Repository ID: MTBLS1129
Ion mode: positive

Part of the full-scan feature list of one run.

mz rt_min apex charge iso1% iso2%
464.816 6.72 1.3e4 1 26 -
482.234 6.72 1.3e4 - - -
243.647 6.72 1.2e4 2 45 -
443.249 6.72 1.1e4 - - -
520.232 6.72 7.7e3 1 45 54
310.310 6.72 6.2e3 - - -
570.245 6.72 5.6e3 - - -
446.300 6.72 5.3e3 - - -
965.560 6.72 4.6e3 1 45 -
228.233 6.73 2.4e4 - - -
245.635 6.73 1.6e4 - - -
678.478 6.73 1.5e4 1 38 8
474.294 6.73 1.3e4 1 42 -
447.217 6.73 6.6e3 1 27 -
490.261 6.73 6.2e3 - - -
477.287 6.73 5.3e3 2 67 -
452.530 6.73 4.9e3 - - -
390.277 6.73 3.9e3 - - -
603.533 6.73 3.4e3 - - -
648.429 6.73 6.9e3 1 30 -
634.452 6.74 2.0e4 1 32 7
426.357 6.74 5.1e3 - - -
632.217 6.74 3.4e3 - - -
506.357 6.75 1.2e4 - - -
639.406 6.75 3.8e3 1 36 -
590.425 6.76 2.3e4 1 31 6
394.366 6.76 6.6e3 - - -
81.521 6.77 1.7e4 - - -
604.405 6.77 6.0e3 1 31 -
595.380 6.77 5.3e3 1 34 -
110.008 6.77 1.1e4 - - -
261.130 6.77 3.6e3 - - -
494.322 6.78 2.2e4 1 21 -
255.945 6.78 5.7e3 - - -
128.019 6.78 5.0e3 - - -
229.139 6.78 4.2e3 - - -
546.399 6.78 2.1e4 1 26 -
97.992 6.78 2.1e4 - - -
537.344 6.78 1.0e4 - - -
301.076 6.78 4.0e3 - - -
167.013 6.79 7.3e3 - - -
551.354 6.79 6.8e3 1 26 -
627.531 6.79 4.2e3 - - -
512.306 6.79 1.1e4 1 24 -
264.644 6.79 8.3e3 - - -
677.337 6.79 6.7e3 - - -
560.379 6.79 4.8e3 1 34 -
528.278 6.79 4.7e3 - - -
239.966 6.79 4.2e3 - - -
372.279 6.79 3.6e3 - - -
394.269 6.80 7.6e3 - - -
485.230 6.80 7.0e3 - - -
536.371 6.80 2.6e4 - - -
502.371 6.80 1.3e4 1 25 -
507.328 6.80 9.3e3 - - -
287.662 6.80 5.8e3 - - -
217.104 6.80 4.8e3 - - -
229.142 6.80 4.4e3 - - -
272.936 6.80 3.7e3 - - -
532.382 6.81 3.2e4 1 26 -
142.977 6.81 1.6e4 - - -
184.003 6.81 6.2e3 - - -
125.084 6.81 5.6e3 - - -
463.302 6.82 9.2e3 - - -
458.346 6.82 6.3e3 1 25 -
419.275 6.83 8.3e3 1 26 -
438.295 6.83 5.5e3 - - -
449.280 6.83 2.8e4 - - -
313.273 6.83 1.5e4 1 22 -
375.253 6.83 7.2e3 1 21 -
343.286 6.83 5.4e3 - - -
507.267 6.84 1.1e4 - - -
262.123 6.84 7.8e3 2 29 -
558.353 6.84 4.6e3 - - -
523.233 6.84 1.1e4 1 22 -
360.362 6.84 1.0e4 1 23 -
375.248 6.84 6.9e3 1 22 -
447.218 6.85 3.1e4 1 17 -
280.300 6.85 1.4e4 1 20 -
471.287 6.85 7.8e3 2 60 -
470.232 6.85 7.5e3 - - -
125.087 6.85 5.4e3 - - -
298.308 6.85 4.6e3 1 26 -
452.696 6.85 1.4e4 - - -
262.120 6.85 6.5e3 - - -
431.252 6.85 6.1e3 1 22 -
488.242 6.85 5.8e3 - - -
448.218 6.85 5.7e3 - - -
264.607 6.85 5.3e3 - - -
508.238 6.85 5.3e3 1 41 -
553.253 6.85 5.3e3 - - -
434.303 6.85 4.2e3 - - -
558.244 6.85 3.7e3 1 34 -
574.385 6.86 1.2e4 1 36 -
516.353 6.86 4.8e3 - - -
450.356 6.86 2.3e4 1 24 -
428.584 6.86 1.6e4 - - -
324.289 6.86 7.3e3 1 23 -
346.269 6.86 5.4e3 - - -
596.367 6.86 4.6e3 - - -
722.515 6.86 4.4e3 1 50 26
496.372 6.87 7.7e3 - - -
780.546 6.87 5.3e3 1 40 -
494.356 6.87 9.4e3 1 25 -
521.285 6.88 4.7e3 - - -
828.545 6.88 4.3e3 - - -
538.239 6.88 4.0e3 1 29 52
518.250 6.88 4.0e3 - - -
520.272 6.88 2.4e4 1 19 -
477.227 6.88 1.6e4 - - -
482.551 6.88 1.3e4 - - -
566.275 6.88 4.6e3 1 37 -
381.298 6.88 4.4e3 - - -
501.299 6.88 4.1e3 2 47 -
310.309 6.88 3.9e3 - - -
273.163 6.88 3.4e3 - - -
215.093 6.89 4.5e3 - - -
562.328 6.90 6.8e3 1 31 -
454.389 6.90 2.9e4 1 26 -
184.072 6.90 1.0e4 - - -
323.637 6.90 5.3e3 2 37 -
506.358 6.90 5.0e3 - - -
240.102 6.90 4.5e3 - - -
364.256 6.90 3.5e3 - - -
490.328 6.91 2.8e4 1 24 5
524.606 6.91 1.6e4 - - -
608.323 6.91 1.2e4 1 34 -
323.642 6.91 5.6e3 2 35 -
290.665 6.91 4.3e3 - - -
290.669 6.91 4.5e3 2 30 -
240.099 6.91 4.2e3 - - -
282.673 6.91 3.8e3 2 59 -
229.142 6.92 4.3e3 - - -
312.361 6.93 7.9e3 - - -
261.130 6.94 4.5e3 - - -
158.028 6.95 2.3e4 - - -
399.769 6.95 6.9e3 - - -
400.377 6.95 6.0e3 1 29 -
134.117 6.95 4.4e3 - - -
413.262 6.95 4.3e3 - - -
428.330 6.95 3.5e3 - - -
217.104 6.95 6.0e3 - - -
337.104 6.95 3.7e3 - - -
605.548 6.96 6.3e3 - - -
732.541 6.96 5.1e3 1 38 -
115.963 6.96 7.7e3 - - -
450.289 6.96 5.0e3 - - -
732.549 6.96 4.8e3 1 41 -
478.330 6.97 3.1e4 1 24 -
309.204 6.97 9.9e3 - - -
225.911 6.97 8.7e3 - - -
184.003 6.97 6.4e3 - - -
185.115 6.97 5.5e3 - - -
149.082 6.97 3.8e3 - - -
538.344 6.97 3.8e3 - - -
437.191 6.97 3.6e3 - - -
362.238 6.97 3.5e3 - - -
343.287 6.97 7.3e3 - - -
627.533 6.97 5.2e3 - - -
297.240 6.97 4.0e3 - - -
73.532 6.97 3.5e3 - - -
371.265 6.98 1.4e4 - - -
413.268 6.98 4.6e3 - - -
301.074 6.98 4.0e3 - - -
688.521 6.98 4.0e3 1 40 -
184.985 6.98 6.5e3 - - -
603.532 6.98 4.1e3 - - -
438.300 6.98 3.7e3 - - -
548.295 6.98 3.5e3 - - -
99.513 6.99 7.9e3 - - -
508.336 6.99 1.3e4 - - -
367.319 6.99 6.8e3 - - -
644.493 6.99 5.5e3 - - -
279.092 7.00 1.2e4 - - -
778.535 7.00 5.9e3 1 66 -
425.426 7.00 4.4e3 - - -
808.581 7.00 2.0e4 1 37 -
780.546 7.00 1.4e4 1 35 -
572.369 7.00 1.4e4 - - -
804.546 7.00 1.4e4 1 38 -
828.546 7.00 1.3e4 1 42 26
448.288 7.00 1.1e4 - - -
441.188 7.00 8.9e3 1 23 -
867.543 7.00 7.3e3 1 48 -
480.401 7.00 5.4e3 1 39 -
403.229 7.00 5.2e3 - - -
516.346 7.00 4.8e3 - - -
329.159 7.00 4.6e3 - - -
666.472 7.00 3.6e3 - - -
854.562 7.00 3.5e3 - - -
605.248 7.00 3.4e3 - - -
833.585 7.00 3.4e3 - - -
338.343 7.01 8.9e3 - - -
151.034 7.01 7.6e3 - - -
566.276 7.02 2.7e4 1 28 7
583.265 7.02 7.9e3 - - -
302.616 7.02 6.7e3 2 29 -
588.257 7.02 6.5e3 - - -
620.193 7.02 4.3e3 1 48 -
760.928 7.02 2.1e4 2 75 -
